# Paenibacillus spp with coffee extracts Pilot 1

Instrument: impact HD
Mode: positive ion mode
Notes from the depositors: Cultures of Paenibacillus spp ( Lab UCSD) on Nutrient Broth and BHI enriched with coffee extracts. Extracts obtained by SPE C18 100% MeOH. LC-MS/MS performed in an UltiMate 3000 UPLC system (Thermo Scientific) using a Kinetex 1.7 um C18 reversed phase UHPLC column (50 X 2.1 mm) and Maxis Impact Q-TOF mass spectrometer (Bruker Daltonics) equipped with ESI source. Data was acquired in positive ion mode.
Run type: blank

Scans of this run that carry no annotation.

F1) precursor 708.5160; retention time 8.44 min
383.1376 (4)
439.1947 (17)
440.2036 (4)
495.2625 (82)
496.2665 (27)
497.2663 (7)
551.3271 (100)
552.3303 (45)
553.3333 (6)
607.3917 (96)
608.3945 (45)
609.3941 (10)
663.4546 (62)
664.4592 (24)
665.4636 (11)

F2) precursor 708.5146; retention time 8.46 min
186.9694 (2)
383.1349 (3)
439.1986 (19)
440.2030 (4)
461.0409 (2)
495.2625 (89)
496.2650 (32)
497.2702 (5)
551.3281 (100)
552.3307 (37)
553.3289 (7)
607.3921 (70)
608.3937 (35)
609.3948 (8)
610.4046 (3)
663.4547 (56)
664.4576 (30)
665.4632 (7)
706.4656 (3)

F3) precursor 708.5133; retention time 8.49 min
104.9552 (3)
176.0373 (2)
186.9709 (3)
228.9590 (3)
439.1966 (15)
440.1980 (5)
495.2607 (80)
496.2663 (28)
497.2685 (3)
498.2734 (2)
519.2633 (3)
551.3284 (100)
552.3318 (41)
553.3414 (7)
607.3890 (77)
608.3943 (40)
609.3949 (7)
663.4520 (43)
664.4593 (32)
665.4545 (8)
706.1533 (3)
706.4962 (4)

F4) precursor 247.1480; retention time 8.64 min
65.9888 (5)
107.0244 (13)
124.0536 (100)
125.0573 (6)
148.0572 (28)
165.0866 (7)

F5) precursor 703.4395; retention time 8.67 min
104.9573 (17)
176.0424 (27)
186.9703 (51)
209.9209 (23)
439.1910 (24)
495.2626 (100)
519.2622 (23)
551.3235 (75)
560.5225 (23)
607.3906 (59)
619.5318 (22)
663.4655 (30)

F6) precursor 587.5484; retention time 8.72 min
104.9563 (7)
132.9547 (2)
176.0396 (2)
186.9693 (2)
254.9658 (2)
519.2586 (17)
520.2589 (7)
585.5305 (17)
587.5482 (100)

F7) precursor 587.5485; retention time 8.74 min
64.9327 (2)
104.9570 (6)
160.9890 (2)
176.0409 (4)
186.9705 (3)
519.2556 (12)
520.2558 (6)
585.5330 (20)
587.5475 (100)

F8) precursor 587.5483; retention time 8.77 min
64.9328 (2)
104.9556 (5)
160.9882 (2)
172.9514 (2)
175.0070 (2)
176.0439 (3)
186.9712 (2)
318.9028 (3)
519.2626 (10)
520.2676 (5)
585.4412 (3)
585.5323 (22)
587.5478 (100)

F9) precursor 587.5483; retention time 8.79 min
90.9365 (2)
104.9549 (3)
175.0077 (2)
186.9677 (2)
196.9688 (2)
197.0521 (3)
211.0727 (2)
268.9812 (2)
519.2582 (18)
520.2635 (4)
579.9272 (2)
585.4641 (2)
585.5327 (20)
587.5461 (100)

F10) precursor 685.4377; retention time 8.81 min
221.0622 (1)
225.0216 (1)
239.0767 (1)
284.9939 (1)
341.0054 (1)
355.0582 (1)
359.0168 (2)
360.0179 (1)
429.0815 (1)
685.4368 (100)

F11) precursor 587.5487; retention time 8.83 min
104.9546 (4)
172.9529 (2)
176.0406 (3)
186.9711 (4)
334.1476 (2)
355.9154 (2)
519.2567 (19)
520.2549 (5)
529.8859 (2)
585.5322 (19)
587.5467 (100)

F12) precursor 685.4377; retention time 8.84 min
225.0217 (1)
239.0752 (1)
299.0480 (1)
341.0068 (1)
355.0611 (1)
359.0191 (2)
360.0180 (1)
429.0825 (1)
685.4376 (100)

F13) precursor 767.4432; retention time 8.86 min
101.0341 (3)
102.0905 (15)
103.0917 (3)
104.9546 (4)
186.9710 (6)
196.9726 (2)
304.9627 (2)
519.2512 (2)
685.4379 (100)
686.4400 (40)
687.4498 (12)
688.4426 (3)

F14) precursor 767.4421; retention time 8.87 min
102.0906 (13)
175.0074 (2)
186.9679 (4)
268.9794 (2)
437.1831 (2)
519.2615 (4)
685.4362 (100)
686.4410 (51)
687.4420 (9)

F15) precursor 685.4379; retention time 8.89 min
359.0187 (1)
519.2571 (1)
685.4377 (100)

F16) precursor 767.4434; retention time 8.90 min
102.0905 (11)
104.9547 (4)
186.9719 (4)
254.9629 (2)
268.9836 (4)
437.1856 (4)
519.2576 (5)
615.5872 (2)
616.5719 (3)
685.4350 (100)
686.4428 (41)
687.4424 (12)
688.5014 (2)

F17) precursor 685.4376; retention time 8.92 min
685.4374 (100)

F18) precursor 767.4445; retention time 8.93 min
101.0358 (4)
102.0910 (10)
104.9548 (5)
176.0385 (3)
186.9696 (3)
268.9784 (2)
519.2632 (3)
685.4379 (100)
686.4406 (42)
687.4391 (10)
688.4693 (2)
728.4974 (2)
765.4140 (4)

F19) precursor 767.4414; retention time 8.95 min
102.0905 (9)
104.9559 (5)
162.9704 (2)
186.9682 (5)
196.9732 (2)
268.9833 (3)
520.2568 (2)
685.4359 (100)
685.5223 (3)
686.4393 (47)
687.4460 (11)
765.4219 (4)

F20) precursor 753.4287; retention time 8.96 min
88.0726 (4)
172.9508 (5)
268.9785 (5)
519.2674 (9)
587.5605 (4)
685.4358 (100)
686.4402 (57)
687.4440 (11)

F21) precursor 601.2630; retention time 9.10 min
64.9334 (3)
90.9366 (4)
104.9553 (12)
175.0099 (2)
176.0346 (3)
184.8646 (4)
186.9698 (6)
196.9677 (3)
240.8993 (3)
519.2588 (100)
520.2599 (39)
521.2576 (4)
599.3897 (3)

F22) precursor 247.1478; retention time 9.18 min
83.0166 (2)
104.9549 (3)
107.0239 (10)
124.0533 (100)
125.0565 (2)
148.0571 (22)
149.0589 (2)
165.0844 (9)
184.8638 (7)

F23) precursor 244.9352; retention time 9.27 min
65.9896 (2)
80.9064 (22)
82.9038 (7)
83.0186 (6)
104.9560 (9)
107.0238 (17)
124.0532 (100)
148.0575 (28)
165.0881 (12)
184.8625 (5)
189.0895 (4)

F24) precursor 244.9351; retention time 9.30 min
80.9060 (14)
82.9038 (3)
83.0191 (4)
104.9557 (7)
107.0238 (11)
124.0535 (100)
125.0585 (3)
148.0573 (23)
165.0866 (5)

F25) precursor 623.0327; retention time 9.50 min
125.9582 (5)
228.9624 (10)
238.9196 (4)
269.9190 (5)
287.9300 (5)
289.9263 (7)
290.9151 (6)
291.9251 (4)
329.9462 (6)
331.9432 (15)
333.9384 (6)
351.9476 (11)
353.9438 (6)
373.9536 (4)
393.9621 (26)
395.9567 (4)
413.9705 (14)
415.9642 (13)
455.9813 (24)
457.9752 (6)
475.9892 (23)
477.9840 (38)
478.9801 (5)
540.0038 (98)
541.0054 (10)
558.0140 (36)
559.0202 (5)
623.0317 (100)

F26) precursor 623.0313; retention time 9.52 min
125.9586 (4)
269.9196 (4)
287.9307 (4)
289.9271 (8)
291.9219 (3)
311.9336 (4)
329.9459 (5)
331.9428 (13)
333.9367 (5)
351.9479 (9)
352.9337 (5)
353.9441 (4)
354.9274 (3)
373.9539 (5)
391.9659 (5)
393.9620 (25)
395.9562 (4)
413.9680 (14)
415.9643 (13)
455.9824 (19)
457.9787 (6)
475.9890 (20)
477.9854 (43)
540.0031 (100)
541.0035 (10)
558.0140 (30)
559.0177 (4)
623.0310 (88)

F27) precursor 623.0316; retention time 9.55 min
125.9588 (4)
247.9157 (4)
269.9215 (5)
287.9329 (5)
288.9141 (3)
289.9279 (7)
291.9241 (5)
329.9438 (4)
331.9399 (13)
333.9411 (5)
349.9547 (4)
351.9500 (9)
353.9442 (4)
373.9537 (6)
391.9648 (5)
393.9615 (25)
395.9582 (5)
413.9679 (14)
415.9648 (13)
455.9813 (20)
457.9785 (7)
475.9880 (22)
477.9841 (42)
478.9794 (5)
540.0036 (100)
541.0056 (9)
558.0154 (33)
623.0319 (93)

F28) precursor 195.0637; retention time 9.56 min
70.8976 (3)
70.9142 (20)
72.8937 (39)
88.9285 (3)
90.9082 (12)
100.9057 (3)
108.9222 (3)
110.0358 (4)
111.9489 (13)
112.9166 (2)
114.9128 (13)
123.0093 (2)
129.9630 (3)
130.9301 (8)
131.9300 (4)
132.9263 (100)
138.0347 (17)
140.9278 (3)
142.9233 (29)
148.9424 (7)
149.9440 (3)
150.9391 (97)
155.9455 (14)
168.9526 (12)
173.9581 (8)
195.0639 (4)

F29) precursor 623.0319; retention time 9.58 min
125.9595 (4)
287.9318 (5)
289.9268 (9)
290.9149 (5)
309.9386 (4)
329.9471 (5)
331.9416 (13)
351.9489 (9)
353.9449 (4)
393.9613 (24)
395.9567 (4)
413.9693 (17)
415.9645 (16)
455.9824 (18)
457.9766 (8)
475.9885 (25)
477.9848 (40)
478.9850 (5)
540.0042 (100)
541.0038 (11)
558.0146 (30)
559.0191 (4)
623.0315 (96)

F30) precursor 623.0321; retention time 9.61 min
125.9597 (5)
267.9250 (4)
269.9213 (5)
274.9160 (4)
287.9318 (6)
289.9286 (8)
290.9134 (5)
291.9229 (5)
329.9470 (4)
331.9420 (14)
333.9373 (5)
351.9489 (11)
353.9462 (5)
373.9563 (5)
393.9611 (23)
395.9601 (5)
413.9700 (16)
415.9665 (11)
455.9833 (21)
457.9777 (6)
475.9891 (22)
477.9861 (40)
540.0038 (100)
541.0067 (11)
558.0147 (34)
559.0173 (4)
623.0325 (98)

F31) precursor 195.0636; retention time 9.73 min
70.8974 (3)
70.9140 (18)
72.8938 (40)
83.0196 (3)
88.9281 (3)
90.9083 (13)
100.9063 (4)
108.9220 (3)
110.0355 (14)
111.9490 (10)
114.9123 (11)
123.0080 (6)
129.9621 (3)
130.9307 (9)
132.9260 (100)
138.0348 (45)
139.0374 (3)
142.9230 (28)
148.9436 (9)
150.9392 (89)
154.0436 (3)
155.9450 (12)
168.9518 (9)
173.9577 (7)
195.0632 (8)

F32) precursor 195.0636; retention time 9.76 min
70.0208 (2)
70.8981 (2)
70.9142 (20)
72.8937 (40)
83.0190 (3)
88.9286 (4)
90.9081 (15)
98.9373 (3)
100.9060 (2)
108.9214 (4)
110.0353 (12)
111.9487 (10)
114.9128 (14)
123.0083 (9)
129.9615 (4)
130.9309 (8)
132.9259 (100)
138.0349 (50)
139.0373 (3)
140.9251 (2)
142.9231 (26)
148.9429 (8)
150.9391 (89)
154.0447 (4)
155.9448 (10)
168.9519 (11)
173.9574 (7)
195.0632 (11)

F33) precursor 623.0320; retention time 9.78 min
125.9586 (5)
269.9203 (5)
287.9337 (6)
289.9279 (8)
290.9120 (5)
291.9239 (5)
311.9343 (5)
329.9451 (5)
331.9417 (17)
333.9367 (5)
351.9501 (9)
352.9327 (4)
353.9437 (6)
373.9540 (6)
393.9621 (29)
395.9573 (7)
411.9706 (4)
413.9689 (16)
415.9644 (14)
455.9829 (24)
457.9780 (8)
475.9886 (26)
477.9841 (40)
478.9832 (5)
540.0034 (100)
541.0058 (10)
558.0140 (34)
623.0312 (92)

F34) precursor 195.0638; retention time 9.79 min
70.0213 (2)
70.8984 (2)
70.9139 (17)
72.8936 (32)
83.0188 (5)
88.9286 (4)
90.9084 (11)
98.0228 (2)
100.9050 (3)
109.0037 (2)
110.0357 (20)
111.9490 (12)
114.9128 (13)
123.0090 (10)
124.0788 (3)
130.9299 (9)
132.9262 (100)
138.0349 (55)
139.0378 (3)
142.9237 (26)
148.9440 (8)
150.9395 (85)
154.0449 (5)
155.9457 (11)
168.9530 (8)
169.1055 (2)
173.9584 (9)
195.0634 (14)

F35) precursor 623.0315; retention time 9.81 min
125.9588 (4)
245.9179 (4)
269.9203 (6)
287.9311 (5)
289.9271 (9)
290.9115 (5)
291.9239 (5)
311.9344 (4)
329.9473 (6)
331.9416 (16)
333.9380 (5)
351.9487 (11)
352.9331 (4)
353.9444 (5)
373.9542 (5)
391.9660 (4)
393.9623 (28)
395.9580 (5)
413.9689 (17)
415.9657 (15)
455.9810 (23)
457.9785 (8)
475.9893 (26)
477.9842 (39)
540.0032 (100)
541.0043 (10)
558.0153 (36)
623.0316 (92)

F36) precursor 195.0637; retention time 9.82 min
70.8985 (3)
70.9141 (17)
72.8937 (38)
83.0192 (5)
88.9283 (3)
90.9084 (11)
98.0232 (2)
100.9053 (4)
109.0033 (4)
110.0357 (16)
111.9488 (12)
114.9122 (15)
123.0094 (12)
124.0790 (2)
129.9618 (4)
130.9307 (9)
132.9262 (100)
138.0349 (71)
139.0384 (7)
142.9227 (29)
148.9441 (7)
150.9392 (88)
153.1101 (2)
154.0445 (6)
155.9456 (14)
168.9521 (11)
173.9577 (10)
195.0634 (21)

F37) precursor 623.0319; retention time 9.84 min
125.9584 (4)
269.9203 (6)
287.9314 (5)
289.9286 (8)
290.9120 (6)
291.9227 (5)
309.9375 (4)
311.9336 (4)
329.9458 (4)
331.9418 (14)
333.9384 (4)
349.9533 (4)
351.9497 (9)
353.9467 (5)
373.9540 (5)
393.9624 (28)
395.9584 (4)
413.9689 (19)
415.9651 (14)
455.9816 (23)
457.9786 (6)
475.9885 (25)
477.9845 (38)
478.9845 (5)
540.0039 (100)
541.0068 (11)
558.0146 (34)
623.0318 (94)

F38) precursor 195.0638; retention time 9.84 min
70.0211 (4)
70.9143 (17)
72.8936 (35)
83.0186 (8)
88.9282 (5)
90.9086 (10)
98.0213 (6)
108.9214 (2)
109.0040 (4)
110.0352 (24)
111.9492 (9)
114.9131 (13)
123.0095 (13)
124.0788 (3)
129.9627 (3)
130.9302 (10)
132.9262 (100)
138.0348 (89)
139.0385 (6)
142.9236 (27)
148.9436 (6)
150.9391 (91)
153.1099 (3)
154.0452 (6)
155.9466 (10)
168.9518 (11)
173.9574 (8)
195.0639 (21)

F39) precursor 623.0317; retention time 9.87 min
125.9578 (5)
269.9209 (6)
287.9318 (5)
289.9284 (9)
290.9113 (5)
291.9236 (4)
311.9329 (4)
329.9446 (5)
331.9420 (15)
333.9372 (5)
351.9487 (12)
352.9361 (4)
353.9423 (6)
373.9550 (6)
393.9620 (25)
395.9567 (5)
411.9726 (4)
413.9693 (17)
415.9645 (14)
455.9812 (22)
457.9774 (8)
475.9884 (25)
477.9843 (39)
540.0037 (100)
541.0070 (10)
558.0148 (33)
559.0176 (4)
623.0317 (88)

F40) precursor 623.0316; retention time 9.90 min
125.9583 (4)
269.9197 (5)
287.9319 (5)
289.9280 (8)
290.9120 (6)
291.9232 (4)
309.9361 (4)
329.9451 (4)
331.9418 (12)
333.9380 (4)
351.9493 (8)
352.9315 (4)
353.9451 (5)
373.9547 (5)
393.9609 (24)
395.9571 (5)
413.9696 (14)
415.9650 (14)
455.9812 (19)
457.9774 (8)
475.9887 (23)
477.9843 (33)
478.9816 (5)
540.0029 (100)
541.0056 (11)
558.0145 (35)
623.0310 (91)
